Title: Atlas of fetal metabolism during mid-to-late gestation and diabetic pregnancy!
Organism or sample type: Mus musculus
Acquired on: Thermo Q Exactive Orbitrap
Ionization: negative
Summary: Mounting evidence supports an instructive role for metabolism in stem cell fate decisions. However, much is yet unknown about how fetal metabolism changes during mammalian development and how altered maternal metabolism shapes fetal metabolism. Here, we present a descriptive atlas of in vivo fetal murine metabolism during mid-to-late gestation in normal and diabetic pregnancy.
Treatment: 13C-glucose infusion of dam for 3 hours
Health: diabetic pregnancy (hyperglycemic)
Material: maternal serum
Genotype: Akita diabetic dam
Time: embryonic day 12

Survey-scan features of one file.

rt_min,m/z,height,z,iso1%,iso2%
9.58,238.107,2.3e4,-,-,-
9.58,198.953,2.1e4,-,-,-
9.58,122.966,2.1e4,-,-,-
9.58,747.068,1.9e4,-,-,-
9.63,525.939,8.0e4,-,-,-
9.63,374.990,4.8e4,-,-,-
9.63,94.991,3.6e4,-,-,-
9.63,369.004,2.7e4,-,-,-
9.63,140.070,1.9e4,-,-,-
9.63,230.985,1.7e4,-,-,-
9.68,368.057,2.2e5,-,-,-
9.68,449.025,1.9e5,-,-,-
9.68,199.968,1.8e5,-,-,-
9.68,449.150,1.4e5,-,-,-
9.68,182.897,1.3e5,-,-,-
9.68,213.006,3.8e4,-,-,-
9.74,605.140,4.1e5,1,50,-
9.74,145.054,3.2e5,-,-,-
9.74,607.128,2.4e5,1,23,-
9.74,499.103,1.9e5,-,-,-
9.74,259.021,1.5e5,-,-,-
9.74,246.990,1.2e5,-,-,-
9.74,187.981,9.7e4,-,-,-
9.79,351.013,3.8e5,-,-,-
9.79,352.013,3.7e5,-,-,-
9.79,913.204,2.9e5,1,57,-
9.79,243.506,2.1e5,-,-,-
9.79,176.502,1.4e5,-,-,-
9.79,175.502,1.4e5,-,-,-
9.79,625.090,1.4e5,-,-,-
9.79,333.021,1.4e5,-,-,-
9.79,176.998,1.2e5,-,-,-
9.79,245.077,9.8e4,-,-,-
9.79,87.030,9.0e4,-,-,-
9.79,112.959,8.5e4,-,-,-
9.79,175.002,8.3e4,-,-,-
9.79,192.021,8.2e4,-,-,-
9.79,199.169,5.5e4,-,-,-
9.84,144.990,4.8e5,-,-,-
9.84,116.034,4.3e5,-,-,-
9.84,201.086,4.3e5,-,-,-
9.84,231.061,3.5e5,-,-,-
9.84,132.028,3.4e5,-,-,-
9.84,86.023,3.3e5,-,-,-
9.84,158.044,2.7e5,-,-,-
9.84,100.039,2.7e5,-,-,-
9.84,277.066,2.6e5,-,-,-
9.84,159.112,2.4e5,-,-,-
9.84,157.096,2.2e5,-,-,-
9.84,173.055,2.1e5,-,-,-
9.84,102.018,2.1e5,-,-,-
9.84,157.060,2.0e5,-,-,-
9.84,215.066,1.9e5,-,-,-
9.84,145.028,1.9e5,-,-,-
9.84,203.102,1.9e5,-,-,-
9.84,497.041,1.8e5,-,-,-
9.84,185.998,1.8e5,-,-,-
9.84,129.065,1.8e5,-,-,-
9.84,73.021,1.7e5,-,-,-
9.84,145.049,1.4e5,-,-,-
9.84,166.006,1.1e5,-,-,-
9.84,132.047,1.1e5,-,-,-
9.84,173.495,1.1e5,-,-,-
9.84,141.065,1.0e5,-,-,-
9.84,217.082,1.0e5,-,-,-
9.84,98.023,9.6e4,-,-,-
9.84,233.076,9.3e4,-,-,-
9.84,123.540,9.2e4,-,-,-
9.84,159.076,9.1e4,-,-,-
9.84,496.041,8.9e4,-,-,-
9.84,281.247,8.4e4,-,-,-
9.84,145.557,8.2e4,-,-,-
9.84,248.017,7.7e4,-,-,-
9.84,171.076,7.6e4,-,-,-
9.84,201.050,7.5e4,-,-,-
9.84,502.168,7.1e4,-,-,-
9.89,88.038,4.2e5,-,-,-
9.89,145.535,3.4e5,-,-,-
9.89,145.016,2.6e5,-,-,-
9.89,347.999,2.5e5,-,-,-
9.89,274.141,1.8e5,-,-,-
9.89,216.980,1.7e5,-,-,-
9.89,185.055,1.4e5,-,-,-
9.89,182.954,1.3e5,-,-,-
9.89,344.003,1.3e5,-,-,-
9.89,182.989,1.2e5,-,-,-
9.89,223.485,1.2e5,-,-,-
9.89,145.060,1.2e5,-,-,-
9.89,183.028,1.2e5,-,-,-
9.89,501.120,1.1e5,-,-,-
9.89,247.055,1.1e5,-,-,-
9.89,210.032,9.5e4,-,-,-
9.89,636.082,9.0e4,-,-,-
9.89,495.039,8.3e4,-,-,-
9.89,123.025,8.2e4,-,-,-
9.89,129.054,7.9e4,-,-,-
9.89,205.034,7.3e4,-,-,-
9.89,145.096,5.9e4,-,-,-
9.89,193.025,4.4e4,-,-,-
9.89,105.054,4.4e4,-,-,-
